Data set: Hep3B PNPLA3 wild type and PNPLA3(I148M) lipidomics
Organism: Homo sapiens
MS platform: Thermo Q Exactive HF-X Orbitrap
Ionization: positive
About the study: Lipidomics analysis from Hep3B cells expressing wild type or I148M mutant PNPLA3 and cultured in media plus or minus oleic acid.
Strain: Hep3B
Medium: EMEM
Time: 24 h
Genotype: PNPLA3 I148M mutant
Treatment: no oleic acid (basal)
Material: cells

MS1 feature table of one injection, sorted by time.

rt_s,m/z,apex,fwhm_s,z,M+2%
763,910.646,5.4e6,7,1,-
763,551.503,2.5e6,9,-,-
763,1544.658,1.7e6,11,2,-
763,760.479,6.2e6,6,-,-
763,214.389,3.9e6,17,-,-
763,313.273,2.3e6,8,-,-
763,1162.858,1.3e6,6,-,-
764,1544.156,2.4e6,23,-,-
764,780.193,1.8e6,22,-,-
764,783.637,1.3e6,28,-,-
764,936.663,1.1e6,10,-,-
764,1569.166,1.1e6,10,-,-
765,787.519,2.5e6,11,-,-
765,824.616,2.0e6,18,-,-
765,1453.103,1.6e6,12,-,-
766,815.562,2.6e6,13,-,-
766,788.650,1.3e6,13,-,-
767,820.585,6.4e6,8,1,18
767,882.607,6.2e6,7,1,-
767,1573.197,4.5e6,11,1,-
767,786.686,4.4e6,14,-,-
767,786.666,2.7e6,12,-,-
767,865.578,2.3e6,9,-,-
767,761.987,1.3e6,5,-,-
768,809.587,4.3e6,18,-,-
768,750.544,3.8e6,5,1,-
768,798.540,2.5e6,18,-,-
769,786.515,4.5e6,20,-,-
769,1452.099,1.7e6,12,-,-
770,740.519,5.0e6,8,1,-
770,1500.097,1.3e6,11,-,-
770,1001.905,1.9e6,5,-,-
770,793.085,1.6e6,20,-,-
770,1568.160,1.3e6,11,-,-
771,1507.142,2.9e6,13,-,-
771,759.627,1.9e6,11,-,-
772,760.713,1.9e6,7,-,-
772,643.565,1.9e6,5,-,-
772,824.558,1.0e6,10,-,-
773,963.905,5.3e6,7,1,-
773,1531.149,4.8e6,15,-,-
773,1571.182,3.7e6,13,1,-
773,920.621,2.7e6,5,-,-
773,757.556,2.0e6,19,-,-
773,890.590,1.3e6,11,-,-
773,825.618,9.5e5,12,-,-
773,1501.103,7.5e5,8,-,-
774,1488.098,5.4e6,8,1,47
774,766.536,4.7e6,9,1,-
774,537.535,2.0e6,94,-,-
774,1526.110,1.7e6,11,-,-
774,556.442,8.6e5,7,-,-
775,1596.193,2.0e6,11,1,54
775,227.070,9.5e5,11,-,-
775,540.447,8.6e5,5,-,-
775,702.534,8.2e5,7,-,-
775,202.651,6.2e5,5,-,-
776,1570.178,4.5e6,11,-,-
776,866.589,4.1e6,8,1,-
776,1533.155,9.6e5,7,-,-
777,832.581,5.1e6,8,1,-
777,864.575,2.2e6,6,-,-
777,817.387,1.2e6,12,-,-
777,891.596,1.1e6,13,-,-
777,512.415,6.1e5,7,-,-
778,1554.147,6.7e6,17,1,54
778,1486.083,4.5e6,7,1,-
778,803.900,1.2e6,11,-,-
778,1502.115,2.1e6,12,-,-
778,683.608,1.1e6,8,-,-
779,1000.899,2.7e6,16,-,-
779,1021.828,9.3e5,4,-,-
779,302.793,9.2e5,22,-,-
780,790.529,5.2e6,9,1,-
780,579.534,3.2e6,10,1,-
780,214.390,2.6e6,21,-,-
780,768.166,1.6e6,4,-,-
780,816.572,1.3e6,8,-,-
780,852.507,1.1e6,10,-,-
780,1916.385,1.1e6,4,2,-
781,774.811,6.5e6,5,-,-
781,762.369,6.5e6,7,-,-
781,1578.147,6.3e6,10,1,64
781,763.360,3.2e6,7,-,-
781,775.829,3.0e6,7,-,-
781,1005.856,2.3e6,10,1,-
781,631.565,1.9e6,15,1,-
781,1604.160,1.3e6,10,1,-
781,1027.912,9.5e5,7,-,-
782,1919.875,2.4e6,4,2,-
782,806.505,2.1e6,10,1,-
782,1536.599,1.3e6,6,-,-
782,1929.897,1.1e6,7,-,-
782,341.305,1.1e6,8,-,-
783,1558.093,5.5e6,9,1,44
783,908.621,2.0e6,10,1,-
783,1503.119,1.7e6,13,-,-
783,1930.872,1.6e6,6,2,-
783,1547.596,1.5e6,8,-,-
783,1548.096,1.3e6,6,-,-
783,769.952,1.0e6,3,-,-
784,792.567,3.1e6,16,-,-
784,820.585,2.3e6,9,1,-
784,768.423,2.0e6,6,-,-
784,1516.129,1.5e6,16,-,-
784,788.027,7.4e5,13,-,-
785,540.535,1.6e6,6,-,-
785,534.524,1.1e6,7,-,-
785,552.534,9.9e5,4,-,-
785,965.912,8.2e5,17,-,-
785,655.562,7.7e5,7,-,-
785,1941.900,7.4e5,3,-,-
785,1562.115,5.0e6,12,1,56
785,1932.876,1.2e6,6,-,-
785,1518.137,7.2e5,7,-,-
787,1550.116,1.2e6,5,1,-
787,1543.149,9.0e5,12,-,-
787,774.561,8.4e5,4,-,-
788,653.549,2.9e6,9,1,-
788,777.564,2.0e6,10,-,-
788,339.289,1.1e6,12,-,-
788,1584.109,1.0e6,6,-,-
788,1283.821,8.2e5,4,-,-
789,832.582,4.4e6,11,1,-
789,815.625,1.9e6,15,-,-
789,641.513,1.4e6,5,1,-
789,813.548,9.6e5,43,-,-
789,1582.165,8.4e5,4,-,-
790,684.556,6.6e6,8,1,-
790,733.621,4.9e6,12,1,16
790,663.495,2.0e6,4,-,-
790,828.573,1.7e6,10,-,-
790,867.593,1.3e6,9,-,-
790,804.621,1.1e6,22,-,-
790,858.597,1.0e6,7,-,-
790,679.469,1.0e6,4,-,-
790,689.512,1.0e6,5,-,-
790,732.589,9.2e5,15,-,-
790,703.574,8.1e5,30,-,-
791,798.541,2.2e6,23,1,45
791,850.630,9.4e5,9,-,-
791,850.559,9.2e5,6,-,-
791,1596.195,7.6e5,9,1,-
791,848.556,7.3e5,11,-,-
791,755.619,6.2e5,12,-,-
791,888.648,5.2e5,21,-,-
792,812.543,1.7e6,11,-,-
792,1449.089,8.0e5,4,1,-
792,760.969,5.9e5,19,-,-
792,786.686,2.8e6,20,1,-
792,550.628,2.6e6,11,1,-
792,816.575,2.3e6,25,1,-
792,730.537,7.7e5,12,-,-
792,796.076,6.0e5,11,-,-
792,658.594,5.0e5,6,-,-
792,813.665,4.9e5,7,-,-
793,825.559,1.4e6,19,-,-
793,790.614,1.4e6,14,-,-
793,815.562,7.8e5,19,-,-
793,708.545,6.1e5,16,-,-
794,1548.186,1.1e6,18,-,-
794,1574.202,7.4e5,12,-,-
794,1526.114,6.1e5,9,1,-
794,786.197,6.1e5,8,-,-
794,782.608,6.0e5,10,-,-
794,1534.092,5.4e5,10,1,-
795,786.667,2.8e6,15,1,-
795,1504.130,2.8e6,8,1,44
795,551.503,2.4e6,7,1,-
795,882.606,1.0e6,6,-,-
795,1515.119,8.8e5,6,-,-
795,752.558,7.4e5,9,-,-
795,1478.113,7.2e5,12,-,-
795,1476.107,4.7e5,6,-,-
796,753.549,6.3e6,6,1,10
796,313.273,3.9e6,10,1,-
796,1488.100,3.8e6,6,1,50
796,824.557,2.6e6,21,-,-
796,1513.106,1.5e6,10,-,-
796,769.524,1.2e6,6,-,-
796,1553.132,8.2e5,10,-,-
796,1335.852,8.0e5,8,-,-
796,750.525,7.4e5,5,-,-
796,782.505,7.4e5,6,-,-
796,786.734,6.8e5,10,-,-
796,865.579,6.3e5,4,-,-
796,1510.080,6.1e5,4,1,-
796,1540.140,5.8e5,7,-,-
796,828.507,4.8e5,10,-,-
797,1531.151,4.4e6,8,1,18
797,809.651,3.1e6,16,1,16
797,786.515,2.4e6,20,1,42
797,1148.766,1.8e6,6,1,-
797,794.604,1.8e6,16,-,-
797,1518.146,8.7e5,7,-,-
797,826.559,8.0e5,13,-,-
797,738.653,6.4e5,7,-,-
797,1566.154,5.5e5,5,-,-
798,566.550,1.8e6,6,-,-
798,282.279,1.3e6,10,-,-
798,786.758,6.0e5,8,-,-
798,786.178,4.8e5,7,-,-
799,831.640,1.1e6,16,-,-
799,781.183,6.4e5,24,-,-
799,794.103,5.7e5,26,-,-
800,779.565,1.9e6,12,-,-
800,841.578,1.5e6,10,1,-
800,214.386,9.3e5,10,-,-
800,1482.902,5.7e5,9,-,-
800,785.231,5.0e5,12,-,-
800,732.611,4.9e5,17,-,-
800,934.637,4.6e5,5,-,-
800,341.305,6.1e5,10,-,-
801,830.638,1.8e6,17,-,-
801,771.636,1.2e6,15,-,-
801,876.569,6.7e5,22,1,-
801,944.558,6.5e5,15,-,-
801,760.689,6.1e5,6,-,-
802,891.596,2.2e6,7,1,24
802,913.578,1.2e6,6,1,-
802,825.619,9.5e5,27,1,-
802,1029.928,5.8e5,12,-,-
802,802.577,4.9e5,15,-,-
803,1279.825,1.8e6,6,1,46
804,829.678,7.9e5,13,1,-
805,798.597,3.5e6,31,1,-
805,818.606,3.0e6,17,1,23
805,713.655,7.4e5,60,1,-
805,800.547,5.1e5,12,-,-
805,730.661,5.1e5,4,-,-
806,614.484,1.8e6,400,-,-
806,745.657,1.8e6,20,-,-
806,1323.041,1.0e6,7,1,-
806,384.326,6.6e5,69,-,-
806,615.534,4.7e5,8,-,-
806,725.688,4.6e5,13,-,-
807,1349.058,1.2e6,8,1,44
807,538.539,6.4e5,72,-,-
807,725.608,4.7e5,16,-,-
808,691.527,1.0e6,6,-,-
808,1106.756,8.8e5,7,1,-
808,767.602,4.6e5,14,-,-
808,745.622,5.5e6,16,1,15
808,579.438,4.8e6,5,1,7
808,523.472,3.2e6,6,1,-
808,806.568,2.4e6,11,1,-
808,686.574,1.4e6,6,-,-
808,1309.835,1.0e6,6,1,-
808,1119.913,8.4e5,5,1,-
808,781.556,7.6e5,47,-,-
808,762.527,4.6e5,8,-,-
809,558.509,5.9e6,6,1,7
809,285.242,3.4e6,7,1,-
809,1098.984,6.0e5,4,1,-
809,704.520,4.6e5,30,-,-
810,848.617,8.6e5,14,1,-
811,1129.955,4.9e6,7,1,31
811,706.538,3.1e6,42,1,-
811,556.442,1.3e6,402,-,-
811,644.494,1.1e6,398,-,-
811,986.713,1.0e6,8,1,-
812,1001.905,8.3e5,39,-,-
812,838.557,5.8e5,30,-,-
813,1080.740,2.5e6,8,1,27
813,846.599,5.0e5,13,-,-
814,605.454,6.0e6,10,1,12
814,1171.946,7.2e5,7,1,-
814,452.394,7.0e5,70,-,-
814,1152.020,6.8e5,5,-,-
814,688.550,6.2e5,6,-,-
814,651.450,5.3e5,6,-,-
815,549.487,5.2e6,8,1,11
815,820.584,5.2e6,8,1,-
815,1205.986,2.4e6,6,1,-
816,655.469,4.9e6,6,1,18
816,617.513,2.5e6,6,1,-
816,361.273,1.5e6,6,-,-
816,658.596,6.9e5,67,-,-
816,1253.810,6.7e5,6,-,-
816,269.226,5.7e5,5,-,-
817,862.631,3.1e6,17,1,-
817,591.486,1.7e6,10,1,-
817,934.636,1.1e6,7,1,-
817,1151.015,7.8e5,6,-,-
817,567.497,7.7e5,8,-,-
818,339.289,4.3e6,11,1,-
818,524.540,1.6e6,6,1,-
818,1232.001,1.4e6,9,1,53
818,1177.030,6.4e5,5,1,-
818,665.461,4.8e5,23,-,-
818,513.419,4.6e5,11,-,-
818,394.352,4.6e5,23,-,-
818,1181.986,5.1e6,10,1,38
818,797.653,3.5e6,17,1,20
818,214.389,8.9e5,10,-,-
818,1197.960,6.5e5,6,1,-
818,617.549,5.8e5,11,-,-
818,593.513,5.6e5,7,-,-
819,631.469,4.3e6,9,1,16
819,702.542,4.2e6,10,1,-
819,777.609,3.7e6,22,-,-
819,681.484,3.6e6,12,1,16
819,840.638,3.5e6,19,-,-
819,575.503,3.1e6,8,1,-
819,643.529,2.0e6,9,1,-
819,804.572,7.5e5,13,-,-
819,653.549,7.4e5,7,-,-
819,571.461,7.0e5,72,-,-
819,1564.132,6.0e5,5,-,-
820,1208.001,2.9e6,7,1,29
820,1132.771,2.0e6,7,1,-
820,754.534,1.7e6,12,1,-
820,1258.019,8.8e5,7,1,46
820,1363.073,7.4e5,16,1,36
820,1582.175,7.1e5,8,1,-
820,1502.116,6.0e5,7,1,68
820,1401.087,5.8e5,10,1,-
820,1427.104,5.6e5,10,-,-
820,1375.073,5.3e5,17,1,-
820,1530.144,4.9e5,12,1,73
821,629.550,3.9e6,8,1,-
821,792.551,3.7e6,8,1,-
821,728.559,2.4e6,11,1,-
821,591.534,1.8e6,10,1,-
821,1544.162,8.7e5,9,1,-
821,1540.133,8.1e5,6,1,-
821,1389.089,6.7e5,12,1,-
821,774.666,6.5e5,17,-,-
821,1570.175,5.1e5,9,-,-
821,1149.795,4.8e5,6,-,-
822,770.603,2.1e6,19,-,-
822,841.641,1.1e6,14,-,-
822,774.684,1.0e6,20,-,-
822,850.571,9.6e5,10,1,-
822,774.517,9.0e5,18,-,-
822,778.612,6.7e5,17,-,-
822,766.572,6.1e5,14,1,-
822,740.556,5.3e5,14,-,-
822,819.428,4.6e5,14,-,-
822,859.602,4.6e5,6,-,-
822,387.289,4.6e5,8,-,-
823,860.614,2.2e6,12,-,-
823,723.510,6.8e5,42,1,-
823,818.640,5.9e5,10,1,-
823,856.653,5.2e5,15,-,-
824,822.597,3.7e6,19,-,-
824,686.573,2.9e6,7,1,13
824,707.498,1.0e6,8,1,-
824,768.339,4.8e5,25,-,-
825,691.527,2.1e6,8,1,-
825,669.545,4.8e5,7,1,-
826,246.243,5.3e5,61,-,-
826,780.939,5.1e5,25,-,-
827,850.632,1.1e6,28,1,23
827,823.601,1.9e6,15,-,-
827,771.637,1.2e6,25,-,-
827,861.617,9.1e5,18,-,-
828,712.588,4.6e5,5,1,-
829,774.535,8.8e5,7,1,-
830,512.416,1.0e6,53,-,-
830,772.641,6.5e5,10,-,-
830,847.690,4.9e5,10,-,-
831,700.607,6.5e5,33,-,-
832,794.606,4.0e6,18,1,-
832,825.619,1.4e6,17,-,-
832,890.637,8.8e5,7,1,-
832,804.550,6.1e5,6,1,-
833,970.719,8.4e5,6,1,-
833,1128.739,5.2e5,7,1,-
833,918.688,5.1e5,7,1,-
833,641.549,4.7e5,7,1,-
834,1106.755,2.2e6,7,1,28
834,550.554,1.1e6,5,1,-
834,1154.076,4.9e5,5,1,-
835,1181.039,2.5e6,5,1,30
835,610.586,2.1e6,7,1,-
835,842.591,1.6e6,12,1,-
835,604.506,1.0e6,7,1,-
835,264.268,5.6e5,7,-,-
835,483.408,4.7e5,73,-,-
836,337.273,3.1e6,6,1,-
836,824.615,2.9e6,18,-,-
836,778.575,2.3e6,8,1,-
836,313.273,2.2e6,6,1,-
836,1207.998,2.0e6,6,1,37
836,1207.055,7.9e5,7,1,-
836,530.530,6.6e5,7,1,-
837,631.470,4.8e6,7,1,12
837,820.622,2.4e6,29,1,-
837,575.503,1.9e6,6,1,-
837,868.606,1.1e6,15,1,-
837,601.519,6.8e5,9,-,-
837,1279.825,5.5e5,5,1,34
837,602.522,4.8e5,7,-,-
838,720.590,6.6e6,27,1,12
838,636.556,5.8e6,8,1,11
838,1234.018,1.6e6,6,1,41
838,657.486,2.7e6,8,1,11
838,339.289,1.1e6,8,1,-
839,826.631,2.1e6,31,-,-
